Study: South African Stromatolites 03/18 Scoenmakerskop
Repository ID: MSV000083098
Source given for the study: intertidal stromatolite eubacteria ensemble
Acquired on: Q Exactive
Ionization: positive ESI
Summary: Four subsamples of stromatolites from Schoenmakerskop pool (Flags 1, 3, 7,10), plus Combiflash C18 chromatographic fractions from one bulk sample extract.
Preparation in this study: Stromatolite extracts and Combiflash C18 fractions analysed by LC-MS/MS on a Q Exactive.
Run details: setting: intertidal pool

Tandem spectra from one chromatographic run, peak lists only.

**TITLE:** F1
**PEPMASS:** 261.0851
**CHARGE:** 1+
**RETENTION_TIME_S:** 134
#m/z, RA
75.0360, 0.041
94.9715, 0.036
114.8415, 0.038
119.0067, 0.032
153.9873, 0.034
237.9086, 0.118
261.0852, 1.000
END

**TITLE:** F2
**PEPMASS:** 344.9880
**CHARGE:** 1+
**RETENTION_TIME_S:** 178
#m/z, RA
83.9603, 0.043
91.9059, 0.052
327.0808, 0.075
331.1662, 0.233
344.9881, 1.000
END

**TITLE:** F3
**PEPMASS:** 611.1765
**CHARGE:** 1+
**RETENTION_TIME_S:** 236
#m/z, RA
121.0285, 0.363
248.0710, 0.075
260.0703, 0.074
276.0668, 0.113
306.0753, 0.116
391.1074, 0.330
417.1259, 0.087
477.1616, 0.279
493.1569, 0.148
503.1432, 0.074
505.1546, 0.236
507.1683, 0.115
521.1505, 0.163
533.1498, 0.275
535.1641, 0.190
537.1406, 0.152
549.1462, 0.114
551.1605, 1.000
551.2408, 0.105
561.1455, 0.182
579.1542, 0.265
593.1309, 0.094
END

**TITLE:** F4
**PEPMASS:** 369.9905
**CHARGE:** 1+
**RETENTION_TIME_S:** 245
#m/z, RA
168.0447, 0.101
200.9367, 0.034
204.0835, 0.015
233.0839, 0.123
260.0710, 0.051
261.0781, 0.187
275.0828, 0.011
288.0659, 0.042
289.0736, 0.057
341.9970, 0.052
351.9791, 0.043
369.9901, 1.000
END

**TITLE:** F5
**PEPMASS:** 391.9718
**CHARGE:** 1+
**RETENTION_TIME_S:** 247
#m/z, RA
90.9768, 0.114
149.0235, 0.477
150.0268, 0.164
210.8885, 0.050
254.7804, 0.058
391.9717, 1.000
END

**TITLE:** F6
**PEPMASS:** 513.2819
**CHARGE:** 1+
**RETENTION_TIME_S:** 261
#m/z, RA
93.0693, 0.033
105.0699, 0.032
108.9056, 0.032
108.9134, 0.031
155.0408, 0.034
213.0731, 0.046
215.0893, 0.982
215.1098, 0.059
262.8892, 0.032
321.1838, 0.129
323.2000, 0.038
396.3302, 0.036
407.2033, 0.105
424.7268, 0.040
461.1169, 0.040
486.8182, 0.039
503.3524, 0.037
513.2817, 1.000
END

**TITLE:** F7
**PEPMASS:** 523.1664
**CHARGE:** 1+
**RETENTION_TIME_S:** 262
#m/z, RA
107.0492, 0.048
144.0446, 0.888
350.1175, 0.075
361.1355, 0.085
378.1136, 0.076
388.1227, 0.031
389.1291, 1.000
401.1292, 0.043
406.1068, 0.047
467.1751, 0.049
495.1707, 0.038
505.1527, 0.031
523.1652, 0.232
END

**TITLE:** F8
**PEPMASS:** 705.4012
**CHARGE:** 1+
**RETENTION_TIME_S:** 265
#m/z, RA
177.0885, 1.000
207.0991, 0.992
253.1407, 0.070
269.1354, 0.034
283.1514, 0.506
283.1809, 0.040
301.1615, 0.147
329.1933, 0.039
705.4038, 0.036
END

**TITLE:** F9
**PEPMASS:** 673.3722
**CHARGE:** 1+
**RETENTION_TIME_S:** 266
#m/z, RA
177.0886, 0.950
207.0992, 1.000
283.1525, 0.483
301.1614, 0.086
313.0087, 0.059
336.2037, 0.052
350.6861, 0.050
356.8091, 0.053
END

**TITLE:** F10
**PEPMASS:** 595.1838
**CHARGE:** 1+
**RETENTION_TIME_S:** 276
#m/z, RA
234.0915, 0.700
246.0911, 0.088
248.0711, 0.268
262.0858, 0.091
274.0860, 0.239
276.0661, 0.708
290.0810, 0.341
294.0765, 0.315
318.0764, 1.000
389.1283, 0.108
401.1290, 0.111
417.1226, 0.080
429.1255, 0.131
505.1543, 0.084
507.1720, 0.173
517.1588, 0.150
521.1504, 0.078
534.1606, 0.110
535.1679, 0.488
549.1799, 0.084
563.1604, 0.403
577.1746, 0.185
END

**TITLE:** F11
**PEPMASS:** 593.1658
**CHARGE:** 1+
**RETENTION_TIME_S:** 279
#m/z, RA
121.0288, 0.096
147.0439, 0.057
387.1136, 0.098
415.1078, 0.704
429.1239, 0.063
439.1076, 0.050
447.1371, 0.056
477.1619, 0.101
489.1627, 0.042
490.1688, 0.078
505.1572, 0.132
506.1607, 0.072
517.1549, 0.075
529.1540, 0.071
533.1497, 0.568
534.1576, 0.117
545.1516, 0.150
546.1583, 1.000
547.1688, 0.128
561.1463, 0.401
565.1740, 0.165
593.1720, 0.422
END

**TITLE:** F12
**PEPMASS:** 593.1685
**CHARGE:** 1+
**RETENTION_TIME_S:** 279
#m/z, RA
121.0286, 0.077
147.0444, 0.077
314.0793, 0.036
359.1173, 0.044
387.1120, 0.105
415.1082, 0.744
429.1254, 0.058
477.1591, 0.081
505.1544, 0.114
506.1626, 0.069
517.1569, 0.054
518.1627, 0.045
529.1557, 0.080
533.1500, 0.598
534.1594, 0.069
545.1506, 0.124
546.1577, 1.000
547.1669, 0.148
549.1830, 0.038
561.1462, 0.273
565.1740, 0.089
593.1710, 0.375
END

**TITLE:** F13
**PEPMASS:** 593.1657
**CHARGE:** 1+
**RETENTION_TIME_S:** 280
#m/z, RA
147.0411, 0.043
387.1126, 0.064
415.1082, 0.587
477.1591, 0.034
505.1549, 0.055
517.1546, 0.052
518.1655, 0.041
529.1549, 0.072
533.1495, 0.401
534.1570, 0.032
545.1494, 0.150
546.1578, 1.000
547.1647, 0.146
561.1453, 0.224
593.1715, 0.277
END

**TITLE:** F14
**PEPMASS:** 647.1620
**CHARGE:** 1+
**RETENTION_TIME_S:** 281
#m/z, RA
312.0634, 1.000
326.0791, 0.155
327.0868, 0.073
328.0406, 0.625
343.0643, 0.110
END

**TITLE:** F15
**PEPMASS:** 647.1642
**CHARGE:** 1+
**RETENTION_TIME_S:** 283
#m/z, RA
109.1017, 0.034
118.0751, 0.034
230.8631, 0.040
312.0637, 1.000
326.0783, 0.138
327.0871, 0.096
328.0410, 0.590
343.0632, 0.107
362.8540, 0.038
412.6814, 0.045
511.1104, 0.039
585.1361, 0.057
615.1545, 0.127
END

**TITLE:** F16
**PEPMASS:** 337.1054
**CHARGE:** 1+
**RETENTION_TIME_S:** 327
#m/z, RA
80.9482, 0.048
104.0275, 0.032
225.1889, 0.034
278.2482, 0.104
337.1051, 1.000
END

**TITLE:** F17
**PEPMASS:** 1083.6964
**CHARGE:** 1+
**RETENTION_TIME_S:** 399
#m/z, RA
91.9027, 0.115
91.9080, 0.068
266.2978, 0.047
402.8592, 0.060
550.6877, 0.055
621.2878, 0.047
623.3972, 0.059
827.1975, 0.046
903.6296, 0.388
963.6545, 0.134
1023.6606, 0.219
1083.6964, 1.000
END

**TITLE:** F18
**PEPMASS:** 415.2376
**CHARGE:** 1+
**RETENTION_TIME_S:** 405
#m/z, RA
80.9483, 0.060
90.9768, 0.136
202.0790, 0.048
204.9179, 0.043
220.9352, 0.131
238.9107, 0.046
295.1950, 0.123
313.2050, 1.000
331.2153, 0.583
354.2350, 0.052
369.2316, 0.115
415.2364, 0.122
END

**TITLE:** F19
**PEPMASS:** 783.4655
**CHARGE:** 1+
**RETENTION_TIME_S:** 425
#m/z, RA
81.0702, 0.038
91.9057, 0.060
102.0966, 0.055
162.8290, 0.039
381.0834, 0.042
505.2414, 0.121
519.2934, 0.134
599.9526, 0.047
783.4651, 1.000
END

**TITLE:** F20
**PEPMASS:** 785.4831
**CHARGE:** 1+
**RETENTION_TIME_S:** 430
#m/z, RA
316.2719, 0.056
319.7285, 0.061
405.4077, 0.057
436.5080, 0.058
471.3519, 0.054
489.2498, 0.054
507.2580, 0.191
519.2956, 0.156
540.9788, 0.053
703.4578, 0.056
771.3563, 0.069
785.4775, 1.000
END

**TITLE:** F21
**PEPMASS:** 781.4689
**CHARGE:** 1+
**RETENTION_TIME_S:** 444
#m/z, RA
95.0858, 0.056
112.0566, 0.046
164.9870, 0.051
277.2286, 0.061
288.3374, 0.067
321.1688, 0.395
584.4434, 0.067
619.5231, 0.107
781.4725, 1.000
END

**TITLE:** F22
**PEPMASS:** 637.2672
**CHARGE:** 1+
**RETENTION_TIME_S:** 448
#m/z, RA
491.2446, 0.328
501.2291, 0.110
535.2333, 0.076
550.2579, 1.000
563.2290, 0.075
637.2673, 0.614
END

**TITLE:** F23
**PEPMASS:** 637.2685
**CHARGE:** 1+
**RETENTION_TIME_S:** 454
#m/z, RA
75.8835, 0.056
82.8870, 0.058
109.8893, 0.073
491.2442, 0.280
550.2574, 1.000
637.2678, 0.585
END

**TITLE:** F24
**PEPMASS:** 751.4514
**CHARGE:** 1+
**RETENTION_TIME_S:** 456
#m/z, RA
91.9041, 0.047
99.8809, 0.036
100.9506, 0.025
130.9713, 0.029
146.8535, 0.031
203.0520, 0.135
263.3029, 0.031
286.2438, 0.030
356.8896, 0.036
571.3916, 0.056
645.3789, 0.135
659.3936, 0.048
751.4528, 1.000
END

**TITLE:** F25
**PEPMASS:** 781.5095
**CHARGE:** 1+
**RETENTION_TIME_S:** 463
#m/z, RA
81.0703, 0.096
91.9049, 0.146
95.0856, 0.083
135.9003, 0.055
140.9348, 0.054
242.1403, 0.062
277.7232, 0.080
313.2724, 0.131
469.2790, 0.175
497.3062, 0.096
601.4377, 0.078
753.5344, 0.068
781.5062, 1.000
END

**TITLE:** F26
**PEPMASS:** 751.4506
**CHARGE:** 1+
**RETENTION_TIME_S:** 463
#m/z, RA
155.8710, 0.030
203.0527, 0.122
221.9483, 0.033
571.3937, 0.064
645.3801, 0.136
659.3863, 0.052
712.4708, 0.040
751.4534, 1.000
END

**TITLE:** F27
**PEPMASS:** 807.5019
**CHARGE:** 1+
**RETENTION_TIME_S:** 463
#m/z, RA
85.0283, 0.049
97.0293, 0.043
107.0848, 0.040
141.1812, 0.031
239.0974, 0.034
307.1506, 0.108
321.1668, 0.152
333.2032, 0.073
485.6991, 0.041
497.3038, 0.042
525.2297, 0.045
563.8116, 0.042
577.2606, 0.042
807.5054, 1.000
END

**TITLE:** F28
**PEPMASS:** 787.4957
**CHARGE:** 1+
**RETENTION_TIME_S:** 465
#m/z, RA
91.9035, 0.053
98.0451, 0.031
146.8558, 0.026
163.0583, 0.025
199.8034, 0.030
250.7481, 0.033
287.1966, 0.029
314.8477, 0.029
342.9739, 0.033
507.2570, 0.106
509.2701, 0.049
521.3086, 0.106
588.9785, 0.039
787.4961, 1.000
END

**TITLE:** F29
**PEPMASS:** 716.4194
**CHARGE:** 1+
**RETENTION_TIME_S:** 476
#m/z, RA
181.0474, 0.204
185.0422, 0.417
201.0371, 0.224
227.0526, 0.114
301.0896, 1.000
315.1052, 0.133
360.1030, 0.129
373.1109, 0.593
377.2664, 0.444
385.1837, 0.659
395.2769, 0.138
423.2717, 0.160
457.2051, 0.195
461.3595, 0.126
497.3089, 0.731
507.3653, 0.109
556.3223, 0.118
569.3303, 0.702
583.3455, 0.127
597.3611, 0.116
611.3762, 0.143
716.4209, 0.243
END

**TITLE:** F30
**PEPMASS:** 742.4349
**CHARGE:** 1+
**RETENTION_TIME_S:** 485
#m/z, RA
181.0473, 0.232
185.0421, 0.387
201.0371, 0.271
301.0897, 1.000
315.1061, 0.202
373.1113, 0.596
385.1842, 0.708
403.2824, 0.246
415.1518, 0.130
457.2049, 0.439
487.3733, 0.124
497.2344, 0.178
511.2510, 0.248
523.3245, 0.689
525.2664, 0.184
582.3380, 0.810
595.3448, 0.912
609.3622, 0.192
623.3750, 0.151
637.3915, 0.166
666.4296, 0.316
742.4337, 0.378
END
